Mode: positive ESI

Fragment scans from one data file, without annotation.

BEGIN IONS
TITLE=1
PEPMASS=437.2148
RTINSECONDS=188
104.8880 39
207.8994 42
241.1861 42
310.8778 38
437.2143 999
END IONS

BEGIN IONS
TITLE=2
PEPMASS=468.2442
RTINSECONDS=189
468.2443 999
END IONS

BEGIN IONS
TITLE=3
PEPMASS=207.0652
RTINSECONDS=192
207.0653 999
END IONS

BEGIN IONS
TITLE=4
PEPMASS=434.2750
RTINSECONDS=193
434.2751 999
END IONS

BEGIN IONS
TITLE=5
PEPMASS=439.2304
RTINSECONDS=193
439.2304 999
END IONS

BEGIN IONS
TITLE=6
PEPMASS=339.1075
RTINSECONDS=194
339.1076 999
END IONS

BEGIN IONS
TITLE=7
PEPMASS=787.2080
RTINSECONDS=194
787.2081 999
END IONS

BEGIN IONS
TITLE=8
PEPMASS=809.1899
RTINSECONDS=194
809.1899 999
END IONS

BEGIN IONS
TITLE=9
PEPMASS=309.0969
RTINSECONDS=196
309.0969 999
END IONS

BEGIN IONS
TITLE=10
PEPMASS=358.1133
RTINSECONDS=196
358.1133 999
END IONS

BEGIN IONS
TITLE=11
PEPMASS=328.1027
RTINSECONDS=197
328.1028 999
END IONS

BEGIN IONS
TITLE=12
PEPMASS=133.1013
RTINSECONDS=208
133.1013 999
END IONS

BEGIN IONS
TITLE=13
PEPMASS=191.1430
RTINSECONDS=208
191.1430 999
END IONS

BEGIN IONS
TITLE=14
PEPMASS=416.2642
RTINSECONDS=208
416.2643 999
END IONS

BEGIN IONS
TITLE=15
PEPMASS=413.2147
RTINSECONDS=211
413.2146 999
END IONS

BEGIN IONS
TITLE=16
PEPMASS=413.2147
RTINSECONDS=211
72.0135 21
87.0869 17
161.2055 19
231.7802 23
285.8354 22
389.2203 20
413.2146 999
END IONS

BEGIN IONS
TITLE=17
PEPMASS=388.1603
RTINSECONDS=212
388.1604 999
END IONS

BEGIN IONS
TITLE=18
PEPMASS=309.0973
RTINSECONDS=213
309.0968 999
END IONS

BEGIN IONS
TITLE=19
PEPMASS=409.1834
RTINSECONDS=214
409.1834 999
END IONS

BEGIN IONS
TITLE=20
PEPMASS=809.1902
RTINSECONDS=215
809.1898 999
END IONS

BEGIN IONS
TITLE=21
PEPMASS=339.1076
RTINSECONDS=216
339.1077 999
END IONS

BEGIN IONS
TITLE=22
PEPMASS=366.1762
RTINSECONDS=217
366.1762 999
END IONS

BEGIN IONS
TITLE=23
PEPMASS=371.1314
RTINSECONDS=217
371.1315 999
END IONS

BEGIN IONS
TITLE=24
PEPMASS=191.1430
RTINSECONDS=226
191.1430 999
END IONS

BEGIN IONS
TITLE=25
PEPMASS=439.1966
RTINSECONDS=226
439.1966 999
END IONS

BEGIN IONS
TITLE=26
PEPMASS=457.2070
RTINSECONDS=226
457.2071 999
END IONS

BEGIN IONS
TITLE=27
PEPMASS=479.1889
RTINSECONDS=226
479.1889 999
END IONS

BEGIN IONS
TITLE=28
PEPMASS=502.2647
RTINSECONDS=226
502.2647 999
END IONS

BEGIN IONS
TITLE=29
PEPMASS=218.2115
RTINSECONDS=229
218.2115 999
END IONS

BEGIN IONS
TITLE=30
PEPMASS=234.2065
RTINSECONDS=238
234.2065 999
END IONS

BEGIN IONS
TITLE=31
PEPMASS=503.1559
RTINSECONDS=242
503.1558 999
END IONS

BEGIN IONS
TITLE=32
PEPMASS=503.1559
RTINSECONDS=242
92.8745 43
105.8743 45
156.9931 216
207.0991 559
341.1031 933
485.9684 50
503.1561 999
END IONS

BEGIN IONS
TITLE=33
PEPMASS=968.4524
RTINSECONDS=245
968.4526 999
END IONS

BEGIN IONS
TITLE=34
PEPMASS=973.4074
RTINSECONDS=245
973.4073 999
END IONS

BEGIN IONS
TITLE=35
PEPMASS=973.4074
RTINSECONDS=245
74.0954 58
123.1170 54
809.4301 121
853.4216 332
973.4091 999
END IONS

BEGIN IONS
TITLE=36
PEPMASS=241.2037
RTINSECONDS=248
241.2037 999
END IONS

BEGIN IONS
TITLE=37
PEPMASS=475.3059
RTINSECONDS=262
475.3059 999
END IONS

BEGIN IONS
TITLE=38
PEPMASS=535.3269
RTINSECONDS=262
535.3270 999
END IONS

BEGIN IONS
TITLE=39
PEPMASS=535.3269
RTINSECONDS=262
74.1011 525
78.9026 480
111.0810 999
113.0962 597
148.1122 530
229.9206 459
248.2097 537
296.0497 571
475.3032 613
END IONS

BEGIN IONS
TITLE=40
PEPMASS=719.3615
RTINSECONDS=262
719.3616 999
END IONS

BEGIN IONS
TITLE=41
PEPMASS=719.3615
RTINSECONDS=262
557.3033 5
659.3416 63
719.3618 999
END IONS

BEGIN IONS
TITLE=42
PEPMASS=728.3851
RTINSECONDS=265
728.3852 999
END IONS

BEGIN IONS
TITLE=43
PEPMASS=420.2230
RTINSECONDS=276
420.2230 999
END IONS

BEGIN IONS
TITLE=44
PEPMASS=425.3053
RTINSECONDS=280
425.3053 999
END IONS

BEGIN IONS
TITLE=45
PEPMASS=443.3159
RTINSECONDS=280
443.3160 999
END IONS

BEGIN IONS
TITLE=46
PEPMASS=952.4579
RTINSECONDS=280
952.4584 999
END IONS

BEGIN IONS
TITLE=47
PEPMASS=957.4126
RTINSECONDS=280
957.4125 999
END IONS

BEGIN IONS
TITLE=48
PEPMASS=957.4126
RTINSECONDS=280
91.0612 34
187.9095 28
231.1692 29
501.4467 33
502.4155 30
809.4307 301
957.4139 999
END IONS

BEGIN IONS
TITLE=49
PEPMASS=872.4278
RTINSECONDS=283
872.4279 999
END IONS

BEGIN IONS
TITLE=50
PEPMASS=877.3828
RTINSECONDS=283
877.3826 999
END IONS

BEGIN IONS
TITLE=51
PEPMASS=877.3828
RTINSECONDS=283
74.0912 33
101.1230 21
192.1454 23
232.0207 24
347.0947 96
449.2646 87
509.2880 999
509.3638 39
736.7330 25
877.3840 301
END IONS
